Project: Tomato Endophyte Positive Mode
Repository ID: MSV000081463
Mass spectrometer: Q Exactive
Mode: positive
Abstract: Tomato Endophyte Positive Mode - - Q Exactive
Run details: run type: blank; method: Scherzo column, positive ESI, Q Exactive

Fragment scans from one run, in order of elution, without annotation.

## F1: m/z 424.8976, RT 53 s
[90.977,100] | [220.935,62] | [288.922,41]

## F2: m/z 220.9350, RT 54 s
[90.977,100] | [175.112,5] | [133.101,3] | [175.075,3]

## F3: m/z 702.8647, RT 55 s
[226.952,100] | [90.977,87] | [158.964,61] | [362.928,26] | [294.939,8] | [430.912,7] | [362.866,3]

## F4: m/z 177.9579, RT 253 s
[172.953,100] | [119.049,70] | [91.054,34] | [150.055,13] | [154.942,13] | [136.931,4] | [150.091,4] | [122.061,3] | [160.075,3]

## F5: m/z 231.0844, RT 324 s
[231.084,100] | [161.012,16] | [205.002,9] | [158.997,9] | [186.992,8] | [111.044,4] | [177.008,3] | [203.024,3] | [143.001,3] | [184.957,3]

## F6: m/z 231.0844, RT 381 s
[231.084,100] | [161.012,13] | [186.992,10] | [205.002,7] | [158.997,7] | [192.945,3] | [143.002,3] | [207.974,3] | [225.992,3] | [179.023,3]

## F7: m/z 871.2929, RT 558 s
[335.081,100] | [116.986,81] | [455.123,76] | [98.976,71] | [395.102,65] | [353.092,64] | [158.997,58] | [134.997,57] | [177.007,56] | [377.092,53]

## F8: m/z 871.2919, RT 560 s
[335.080,100] | [116.986,75] | [353.091,71] | [98.975,70] | [455.123,69] | [395.102,62] | [158.997,58] | [177.007,56] | [134.997,54] | [377.092,48]

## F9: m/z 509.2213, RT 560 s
[509.222,100] | [451.216,27] | [393.211,13] | [287.054,3] | [463.158,2] | [137.060,2]

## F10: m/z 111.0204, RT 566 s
[88.004,100] | [97.010,67] | [87.004,6] | [106.015,4] | [83.049,4] | [79.018,3]

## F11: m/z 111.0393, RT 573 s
[88.004,100] | [97.010,63] | [87.004,8] | [79.018,3] | [83.049,3]

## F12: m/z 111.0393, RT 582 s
[88.004,100] | [97.010,64] | [87.004,8] | [79.018,3]

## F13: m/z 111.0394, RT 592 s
[88.004,100] | [97.010,63] | [87.004,8] | [106.015,3]

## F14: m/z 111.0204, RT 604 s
[88.004,100] | [97.010,64] | [87.004,8] | [106.015,4] | [83.049,3]

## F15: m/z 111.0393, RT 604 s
[88.004,100] | [97.010,68] | [87.004,9] | [106.015,3] | [89.002,3] | [83.049,3]

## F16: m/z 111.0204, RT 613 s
[88.004,100] | [97.010,68] | [87.004,8] | [106.015,3]

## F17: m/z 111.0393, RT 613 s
[88.004,100] | [97.010,66] | [87.004,8] | [106.015,4]

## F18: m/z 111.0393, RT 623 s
[88.004,100] | [97.010,62] | [87.004,7] | [106.015,4]

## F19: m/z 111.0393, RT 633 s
[88.004,100] | [97.010,65] | [87.004,6] | [106.015,3]

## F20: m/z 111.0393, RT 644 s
[88.004,100] | [97.010,64] | [87.004,6] | [106.015,4]

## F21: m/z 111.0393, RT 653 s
[88.004,100] | [97.010,68] | [87.004,5] | [106.015,3] | [89.002,3]

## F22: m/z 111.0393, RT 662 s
[88.004,100] | [97.010,68] | [87.004,5] | [106.015,4]

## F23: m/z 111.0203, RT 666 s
[88.004,100] | [97.010,68] | [87.004,6] | [106.015,3]

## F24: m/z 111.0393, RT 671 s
[88.004,100] | [97.010,65] | [87.004,5] | [106.015,4] | [89.002,3]

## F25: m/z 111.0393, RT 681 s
[88.004,100] | [97.010,63] | [87.004,5] | [106.015,4]

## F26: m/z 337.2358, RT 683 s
[337.235,100] | [81.070,24] | [95.086,17] | [109.101,10] | [93.070,10] | [291.196,8] | [107.086,8] | [83.086,8] | [123.081,6] | [79.055,6]

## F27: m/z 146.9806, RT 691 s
[123.965,100] | [119.049,14] | [91.054,10] | [105.954,7] | [146.981,7] | [119.086,5]

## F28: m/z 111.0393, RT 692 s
[88.005,100] | [97.010,64] | [87.004,5] | [89.002,3] | [106.015,3]

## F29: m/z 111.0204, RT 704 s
[88.004,100] | [97.010,66] | [87.004,5] | [106.015,4] | [93.070,3]

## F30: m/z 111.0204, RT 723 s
[88.004,100] | [97.010,66] | [87.004,7] | [106.015,3] | [89.002,3]

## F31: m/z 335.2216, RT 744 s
[111.044,100] | [83.049,84] | [335.220,79] | [81.070,66] | [95.086,58] | [93.070,49] | [79.055,43] | [107.086,35] | [289.180,34] | [105.070,30]

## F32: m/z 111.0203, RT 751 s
[88.004,100] | [97.010,64] | [87.004,8] | [89.002,3]

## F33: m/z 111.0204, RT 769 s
[88.004,100] | [97.010,64] | [87.004,8] | [93.070,4] | [106.015,3]

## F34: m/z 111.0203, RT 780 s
[88.004,100] | [97.010,70] | [87.004,8] | [93.070,4] | [106.015,3]

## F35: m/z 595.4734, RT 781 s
[595.477,100] | [81.070,36] | [93.070,32] | [95.086,31] | [107.086,22] | [121.101,21] | [79.054,20] | [109.101,19] | [105.070,19] | [119.086,19]

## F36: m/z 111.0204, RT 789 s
[88.004,100] | [97.010,69] | [87.004,9] | [93.070,5] | [106.015,4] | [89.002,3]

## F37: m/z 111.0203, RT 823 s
[88.004,100] | [97.010,68] | [87.004,10] | [93.070,5] | [106.015,4]

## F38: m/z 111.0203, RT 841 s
[88.004,100] | [97.010,76] | [87.004,16] | [93.070,6] | [70.065,4] | [106.015,4]

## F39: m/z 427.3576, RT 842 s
[109.101,100] | [95.086,97] | [81.070,58] | [121.101,52] | [83.086,51] | [427.352,50] | [107.086,46] | [97.101,41] | [135.117,39] | [123.117,32]

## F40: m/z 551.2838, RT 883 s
[551.286,100] | [375.252,11] | [123.043,7]

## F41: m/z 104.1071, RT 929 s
[87.100,100] | [104.107,36] | [81.015,18] | [90.020,9] | [86.097,9]

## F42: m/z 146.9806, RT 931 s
[123.965,100] | [119.049,58] | [91.054,29] | [124.015,9] | [105.954,7] | [146.981,6]

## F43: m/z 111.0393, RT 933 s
[88.004,100] | [97.010,64] | [87.004,4] | [106.015,4] | [89.002,3]

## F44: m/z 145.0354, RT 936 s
[122.019,100] | [121.966,55] | [97.008,17] | [99.044,15] | [145.036,5] | [100.076,5] | [103.956,4] | [127.039,4] | [71.050,3]

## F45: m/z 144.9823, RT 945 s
[122.019,100] | [121.966,22] | [97.008,18] | [99.044,15] | [127.039,4] | [71.050,3]

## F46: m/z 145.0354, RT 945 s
[122.019,100] | [121.966,21] | [97.008,18] | [99.044,15] | [145.036,4] | [127.039,4] | [71.050,4]

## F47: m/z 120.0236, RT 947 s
[97.008,100] | [120.024,95] | [102.091,18] | [78.997,12] | [102.013,5] | [78.931,4] | [96.941,3]

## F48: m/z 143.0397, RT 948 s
[120.024,100] | [97.008,44] | [79.018,23] | [88.023,14] | [78.997,6] | [102.013,6] | [84.960,5]

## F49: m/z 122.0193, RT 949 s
[79.018,100] | [122.019,85] | [88.023,56] | [97.008,31] | [70.013,12] | [116.966,4] | [99.003,4] | [78.997,4]

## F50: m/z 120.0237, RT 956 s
[97.008,100] | [120.024,96] | [102.092,12] | [78.997,10] | [102.013,6] | [78.931,3]

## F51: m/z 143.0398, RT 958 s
[120.024,100] | [97.008,40] | [78.997,6] | [84.960,6] | [102.013,5] | [125.024,4] | [97.028,4]
